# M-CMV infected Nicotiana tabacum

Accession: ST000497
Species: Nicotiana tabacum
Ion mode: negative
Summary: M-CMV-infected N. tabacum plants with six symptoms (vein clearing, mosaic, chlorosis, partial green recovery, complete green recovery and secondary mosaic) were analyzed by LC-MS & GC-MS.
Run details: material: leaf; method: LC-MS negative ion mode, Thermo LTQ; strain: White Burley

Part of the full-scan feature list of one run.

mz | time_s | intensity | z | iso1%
428.9 | 46 | 1.4e3 | - | -
336.1 | 46 | 1.4e3 | - | -
474.4 | 46 | 1.1e3 | - | -
528.0 | 46 | 6.2e2 | - | -
240.0 | 46 | 2.6e3 | - | -
331.1 | 46 | 1.4e3 | - | -
564.0 | 46 | 6.1e2 | - | -
544.2 | 46 | 4.9e2 | - | -
203.0 | 47 | 3.7e3 | - | -
144.3 | 47 | 2.8e3 | - | -
374.6 | 47 | 1.7e3 | - | -
398.0 | 47 | 1.6e3 | - | -
383.7 | 47 | 1.4e3 | - | -
330.0 | 47 | 1.2e3 | - | -
206.2 | 47 | 9.6e2 | - | -
501.8 | 47 | 6.8e2 | - | -
256.3 | 47 | 2.9e3 | - | -
252.4 | 47 | 2.9e3 | - | -
276.6 | 47 | 1.9e3 | - | -
245.9 | 47 | 1.0e3 | - | -
402.4 | 47 | 6.1e2 | - | -
527.0 | 47 | 4.6e2 | - | -
204.1 | 48 | 3.0e3 | - | -
86.2 | 48 | 2.2e3 | - | -
277.8 | 48 | 1.4e3 | - | -
374.2 | 49 | 8.8e2 | - | -
383.1 | 49 | 7.0e2 | - | -
422.2 | 49 | 2.5e3 | - | -
425.0 | 49 | 2.2e3 | - | -
218.1 | 49 | 1.3e3 | - | -
480.7 | 49 | 1.2e3 | - | -
365.3 | 49 | 1.2e3 | - | -
463.0 | 49 | 9.7e2 | - | -
510.3 | 49 | 6.3e2 | - | -
759.2 | 49 | 5.7e2 | - | -
578.5 | 49 | 4.7e2 | - | -
379.1 | 50 | 4.2e3 | - | -
440.8 | 50 | 3.2e3 | 1 | 26
377.1 | 50 | 2.5e3 | - | -
113.1 | 50 | 2.5e3 | - | -
